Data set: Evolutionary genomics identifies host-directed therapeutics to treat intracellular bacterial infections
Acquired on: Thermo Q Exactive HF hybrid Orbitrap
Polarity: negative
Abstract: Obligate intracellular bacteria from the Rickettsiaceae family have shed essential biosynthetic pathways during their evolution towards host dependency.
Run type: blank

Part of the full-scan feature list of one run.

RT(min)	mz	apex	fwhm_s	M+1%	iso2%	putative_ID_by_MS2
7.38	311.1687	1.9e6	6	-	-	C17H27O3S-
7.38	516.4088	4.6e5	5	35	-
7.38	393.2846	3.7e5	5	-	-
7.38	416.0219	3.7e5	3	-	-
7.39	857.4055	8.6e5	4	42	-
7.39	344.1355	3.1e5	9	-	-
7.40	694.3958	3.2e5	4	-	-
7.41	779.3937	8.6e5	5	44	14
7.45	841.4103	3.3e5	5	42	-
7.46	527.4475	1.8e7	5	39	-	C35H59O3-
7.50	784.3713	3.6e5	4	33	-
7.52	720.3728	2.1e7	5	38	9
7.52	783.3686	9.1e5	5	-	-
7.59	829.3746	5.2e5	5	33	13
7.61	651.6059	5.0e5	5	48	12
7.61	654.5803	2.4e6	5	44	-
7.62	627.5604	4.1e5	6	41	41
7.63	637.5898	3.6e5	5	46	-
7.69	783.3691	3.9e5	5	44	-
7.82	730.4135	4.0e5	5	44	-
7.84	807.4254	1.1e6	4	39	14
7.99	451.4524	4.4e6	5	31	8
8.00	894.3718	6.4e5	7	-	-
8.03	794.4100	5.8e6	5	40	12
8.03	780.3940	2.3e6	5	43	13
8.03	777.3942	7.6e5	5	36	-
8.03	705.5520	5.1e5	6	38	-
8.03	885.4370	5.0e5	5	41	-
8.03	797.3843	3.2e7	6	39	11
8.03	770.3652	3.7e6	5	35	40
8.04	265.1480	1.1e6	8	15	-
8.04	309.1739	3.3e5	8	-	-
8.05	895.3748	3.4e5	7	-	-
8.09	807.4251	5.2e5	5	47	-
8.17	748.4039	1.3e7	5	37	10
8.18	811.4002	5.4e5	5	44	12
8.47	835.4568	6.0e5	5	39	16
8.66	798.3967	1.5e6	5	37	40
8.67	825.4160	2.0e7	5	40	12
8.67	822.4415	2.3e6	5	54	12
8.67	808.4257	1.2e6	4	52	15
8.67	805.4261	4.2e5	4	40	-
8.67	301.7865	3.4e5	4	-	-
8.67	846.4527	3.2e5	5	-	-
8.67	922.4034	9.6e5	6	61	-
8.68	479.4836	2.2e6	5	34	8
8.79	776.4354	6.1e6	5	40	11
9.24	950.4343	9.8e5	6	60	-
9.24	836.4572	4.7e5	4	50	-
9.25	853.4471	1.0e7	5	42	13
9.25	850.4728	9.1e5	4	49	17
9.26	826.4283	6.8e5	4	35	42
9.33	780.5678	4.4e5	81	-	-
9.35	507.5149	6.7e5	5	40	10
9.36	804.4671	1.9e6	5	47	15
9.79	881.4788	5.4e6	5	46	15
9.79	854.4594	3.2e5	5	-	-
9.80	978.4657	9.4e5	5	54	20
9.80	878.5043	4.4e5	5	-	-
9.86	833.5016	3.6e5	5	-	-
9.88	832.4987	6.0e5	5	-	-
9.95	823.6181	4.8e5	68	-	-
9.98	822.6150	7.3e5	61	-	-
9.99	819.6410	4.8e5	59	-	-
10.06	820.6437	3.3e5	33	-	-
10.29	909.5102	2.6e6	5	47	15
10.29	1006.4971	5.0e5	5	70	-
10.76	937.5412	7.0e5	5	57	18
10.96	301.7897	3.3e5	4	-	-
11.00	936.7008	4.1e5	23	-	-
11.05	894.6540	5.6e5	62	-	-
11.05	937.7042	3.2e5	23	44	29
11.07	1053.8873	5.0e5	4	74	24
11.08	895.6571	4.5e5	24	-	-
11.15	892.6830	7.2e5	9	56	-
11.17	373.0107	4.2e5	8	-	-
11.17	450.3154	3.5e5	11	-	-
11.17	491.3598	2.1e6	11	-	-
11.18	891.6807	1.0e6	9	-	-
11.18	365.2674	4.0e5	6	-	-
11.18	337.2364	3.9e5	6	35	-
11.18	396.1461	3.4e5	9	-	-
11.19	449.3127	1.1e6	11	-	-
11.19	378.1536	8.4e5	6	-	-
11.19	919.7121	3.8e5	9	70	-
11.19	379.1567	3.5e5	7	22	-
11.20	877.6650	5.0e5	9	70	-
11.20	472.2403	4.8e5	10	29	-
11.20	819.6407	4.7e5	9	-	-
11.20	358.9951	4.7e5	6	-	-
11.20	519.4065	3.7e5	10	-	-
11.20	407.1874	3.5e5	16	-	-
11.20	291.0076	3.3e5	6	-	-
11.21	933.7277	7.5e5	9	71	42
11.21	492.3623	6.9e5	12	-	-
11.21	331.2673	4.1e5	33	26	-
11.22	243.9529	4.3e5	7	-	-
11.27	894.6538	4.9e5	13	-	-
11.29	895.6571	4.0e5	9	-	-
11.78	937.7042	4.1e5	43	-	-
11.82	936.7007	4.8e5	50	-	-
11.88	509.3523	3.9e5	54	-	-
11.91	508.3499	1.0e6	57	-	-
11.94	466.3027	3.2e5	63	-	-
11.96	781.5705	3.3e5	17	-	-
11.96	977.7636	3.3e5	17	-	-
11.99	1004.7795	4.9e5	14	75	-
12.00	1001.8077	9.6e5	18	71	44
12.01	822.6147	6.8e5	20	-	-
12.01	377.2730	5.7e6	161	23	3
12.03	780.5678	4.9e5	19	-	-
12.04	708.5282	3.1e5	11	43	-
12.04	243.8991	4.0e5	24	-	-
12.06	391.2888	1.6e7	132	27	-
12.06	367.2441	1.2e6	79	-	-
12.06	823.6176	5.2e5	19	-	-
12.06	1136.8771	4.8e5	11	-	-
12.06	369.2408	4.5e5	40	-	-
12.06	393.1719	4.3e5	39	-	-
12.06	231.9431	3.2e5	20	-	-
12.07	777.5934	4.0e5	18	-	-
12.07	481.3311	3.3e5	24	-	-
12.09	439.3067	3.2e5	40	-	-
12.10	393.2850	5.5e5	42	-	-
12.11	1137.8810	4.4e5	9	-	-
12.11	1133.9064	4.0e5	7	80	-
12.12	819.6406	6.2e5	26	67	34
12.12	393.2955	4.7e5	36	-	-
12.13	933.7277	6.8e5	16	-	-
12.13	507.3749	4.6e5	50	-	-
12.14	891.6804	6.4e5	16	76	-
12.14	1076.8209	4.0e5	17	-	-
12.15	651.5217	5.0e5	64	-	-
12.15	463.3285	2.8e6	54	-	-
12.16	505.3756	5.2e6	52	37	-
12.16	1013.8220	4.1e5	7	86	61
12.17	1073.8460	1.8e6	9	77	49
12.17	934.7301	4.9e5	16	53	-
12.17	1077.8242	4.4e5	6	57	-
12.17	520.4092	3.1e5	4	-	-
12.17	415.3068	1.1e6	580	-	-
12.17	1059.8308	4.8e5	12	85	-
12.17	623.5740	3.8e5	38	55	-
12.18	395.3894	4.0e5	43	-	-
12.19	378.1541	4.1e5	39	-	-
12.20	301.7950	6.9e5	4	-	-
12.20	1119.8705	6.2e5	16	-	-
12.20	464.3306	9.4e5	53	-	-
12.21	1205.9477	3.7e5	8	-	-
12.22	474.4035	1.8e6	42	-	-
12.22	595.5427	3.7e5	29	53	-
12.23	1102.8804	8.0e5	12	58	30
12.23	653.5372	6.9e5	52	44	-
12.23	1055.8673	6.9e5	12	-	-
12.23	1208.9180	3.8e5	13	118	-
12.23	1115.8935	3.1e6	11	84	50
12.23	519.4062	6.1e5	46	-	-
12.23	1206.9499	3.9e5	8	-	-
12.24	679.5527	4.7e5	51	-	-
12.25	1101.8779	9.4e5	11	-	-
12.25	531.4696	7.2e5	43	-	-
12.25	1056.8727	5.1e5	10	-	-
12.26	307.2643	4.5e5	78	-	-
12.26	1120.8742	3.9e5	18	-	-
12.28	301.7899	3.7e5	8	-	-
12.28	1247.9939	3.1e5	10	111	-
12.29	529.4630	8.3e6	44	40	-
12.29	381.3739	3.9e5	32	-	-
12.30	311.2957	3.4e5	25	-	-
12.31	1431.1672	6.4e5	17	-	-
12.31	350.1255	4.4e5	37	-	-
12.31	621.4743	3.7e5	35	-	-
12.31	1316.0738	3.2e5	8	-	-
12.32	283.2642	7.7e6	44	-	-
12.32	1257.0518	3.1e5	12	-	-
12.33	1434.1357	4.6e5	17	-	-
12.33	1389.1152	3.5e5	13	-	-
12.35	254.2206	6.8e5	69	-	-
12.36	255.2329	7.0e6	48	-	-
12.36	389.2912	4.0e5	58	-	-
12.36	681.5677	3.8e5	49	-	-
12.36	1330.0923	3.3e5	16	-	-
12.36	1320.0467	3.2e5	10	68	-
12.37	1317.0749	3.4e5	12	-	-
12.38	1430.1656	5.4e5	15	-	-
12.38	1329.0899	5.3e5	16	-	-
12.38	1432.1655	4.8e5	16	-	-
12.38	527.4475	3.9e5	41	-	-
12.38	1373.1397	3.3e5	15	-	-
12.39	1390.1146	3.3e5	11	-	-
12.40	282.2520	1.7e6	58	-	-
12.40	256.2362	1.4e6	48	13	-
12.40	475.4067	3.9e5	34	-	-
12.41	459.3272	5.9e5	40	-	-
12.41	1328.0882	4.8e5	16	-	-
12.41	1388.1114	3.5e5	16	-	-
12.41	1370.1349	6.3e5	19	125	85
12.41	227.2013	5.3e5	46	-	-
12.42	284.2676	1.7e6	42	-	-
12.42	241.2171	5.6e5	33	-	-
12.43	424.1778	4.5e5	35	-	-
12.44	265.1479	2.9e6	36	-	-
12.44	310.2025	9.0e5	39	-	-
12.44	281.2486	8.0e6	191	-	-
12.46	242.1760	3.8e5	45	-	-
12.47	339.1998	4.4e6	36	24	3
12.47	279.2330	1.3e6	67	-	-
12.47	294.1790	9.0e5	38	13	-
12.47	221.1543	6.2e5	44	-	-
12.47	277.1809	5.5e5	29	18	-
12.47	267.2330	4.9e5	38	-	-
12.47	223.9842	4.0e5	19	-	-
12.47	311.1687	8.4e6	33	18	-	C17H27O3S-
12.47	325.1843	7.8e6	34	20	-
12.47	473.4001	5.2e6	43	-	-
12.47	297.1529	2.9e6	33	-	-	C16H25O3S-
12.47	309.1740	1.3e6	32	-	-
12.47	396.1461	1.0e6	38	-	-
12.47	352.2130	9.8e5	36	34	-
12.47	269.2486	5.8e5	34	-	-
12.47	1433.1378	4.6e5	17	-	-
12.48	434.3385	1.3e6	30	-	-
12.48	292.1919	6.4e5	40	-	-
12.48	233.1544	4.5e5	44	-	-
12.48	337.2055	4.3e5	21	-	-
12.49	297.2434	6.3e5	38	-	-
12.52	367.3581	6.8e5	41	-	-
12.52	327.1803	4.7e5	21	-	-
12.52	313.1645	4.1e5	29	-	-
12.52	253.2173	3.3e6	248	-	-
12.52	298.1563	5.4e5	30	-	-
12.53	266.1514	4.9e5	19	-	-
12.55	290.9689	4.7e5	25	-	-
12.55	356.1716	4.6e5	27	-	-
12.55	382.1307	4.2e5	32	-	-
12.55	309.2799	3.8e5	37	-	-
12.56	410.1618	8.5e5	40	-	-
12.56	353.2003	7.6e5	33	-	-
12.56	397.2264	5.7e5	21	-	-
12.58	236.1051	7.9e5	38	-	-
12.59	419.3199	1.5e6	35	-	-
12.62	420.3230	4.0e5	37	-	-
12.62	433.3355	4.6e6	31	-	-
12.62	497.1676	5.2e5	29	29	-	C24H33O7S2-
12.63	293.1760	4.7e6	43	-	-	C17H25O4-
12.63	287.9944	2.9e6	27	14	3
12.67	288.0307	1.3e6	29	-	-
12.69	243.9529	5.1e5	9	-	-
12.72	404.1047	3.6e5	3	-	-
12.72	257.9838	3.3e5	3	-	-
12.72	555.2209	3.1e5	12	-	-
12.73	273.9788	1.5e6	9	9	-
12.73	341.1090	5.2e5	3	-	-
12.73	421.2996	3.4e5	3	25	-
12.74	244.0646	1.3e6	2	9	4
12.74	226.0902	9.4e5	2	8	-
12.74	230.0488	3.1e5	3	-	-
12.74	373.0107	2.6e6	2	10	-
12.74	358.9951	2.0e6	2	-	-
12.74	455.0141	1.7e6	1	12	-
12.74	291.0076	1.5e6	2	8	-
12.74	440.9983	1.4e6	1	-	-
12.74	523.0015	1.4e6	1	-	-
12.74	387.0265	1.3e6	1	12	-
12.74	358.1515	1.2e6	2	25	5
12.74	537.0175	1.1e6	1	-	-
12.74	305.0232	9.0e5	1	-	-
12.74	276.9918	8.1e5	2	-	-
12.74	605.0053	8.0e5	1	-	-
12.74	469.0296	8.0e5	1	12	-
12.74	298.1301	7.6e5	2	15	-
12.74	426.9824	6.6e5	1	-	-
12.74	344.9793	6.2e5	2	-	-
12.74	619.0207	6.0e5	1	-	-
12.74	344.1357	6.0e5	2	19	-
12.74	590.9900	5.1e5	1	-	-
12.74	456.9724	4.6e5	1	-	-
12.74	388.9848	4.6e5	1	-	-
12.74	256.0831	4.0e5	2	-	-
12.74	470.9880	4.0e5	1	-	-
12.74	316.1043	4.0e5	2	13	-
12.74	538.9756	4.0e5	1	-	-
12.74	552.9915	3.8e5	1	-	-
12.74	551.0331	3.7e5	1	-	-
12.74	687.0084	3.6e5	1	-	-
12.74	620.9780	3.3e5	1	-	-
12.74	223.0196	3.3e5	1	-	-
